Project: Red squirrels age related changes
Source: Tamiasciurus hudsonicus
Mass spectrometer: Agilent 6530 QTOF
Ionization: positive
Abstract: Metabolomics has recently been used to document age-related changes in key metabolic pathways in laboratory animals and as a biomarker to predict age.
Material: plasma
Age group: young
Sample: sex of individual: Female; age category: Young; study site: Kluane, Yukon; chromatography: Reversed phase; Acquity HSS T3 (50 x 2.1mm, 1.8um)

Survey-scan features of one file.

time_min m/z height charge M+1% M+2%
24.03 899.711 2.4e3 1 70 -
24.03 110.009 2.3e3 - - -
24.03 64.017 1.7e3 - - -
24.04 176.953 3.8e3 - - -
24.04 167.007 3.8e3 - - -
24.04 133.930 3.2e3 - - -
24.04 139.983 2.6e3 - - -
24.04 214.988 2.6e3 - - -
24.04 849.685 2.5e3 - - -
24.04 290.926 2.4e3 - - -
24.04 144.969 2.4e3 - - -
24.04 925.747 2.0e3 1 90 -
24.04 917.703 1.9e3 1 63 -
24.05 854.566 6.8e3 1 55 -
24.05 101.965 6.0e3 - - -
24.05 174.958 5.4e3 - - -
24.05 159.982 5.2e3 - - -
24.05 810.570 4.2e3 1 55 -
24.05 877.554 3.2e3 1 46 -
24.05 135.926 2.8e3 - - -
24.05 122.977 2.6e3 - - -
24.05 691.574 2.4e3 1 50 -
24.05 589.250 2.0e3 - - -
24.05 959.966 1.8e3 - - -
24.06 832.553 4.2e3 1 52 -
24.06 476.315 2.0e3 - - -
24.06 848.558 2.0e3 - - -
24.06 713.559 1.9e3 - - -
24.06 836.509 1.9e3 - - -
24.06 783.533 5.1e3 1 58 68
24.06 761.031 3.3e3 2 92 -
24.06 752.538 2.8e3 - - -
24.06 764.039 2.6e3 2 98 -
24.06 754.540 2.2e3 - - -
24.06 846.534 2.1e3 - - -
24.06 770.535 1.9e3 - - -
24.06 770.019 1.8e3 - - -
24.06 714.555 1.7e3 - - -
24.07 787.530 6.5e3 - - -
24.07 793.546 6.3e3 1 60 -
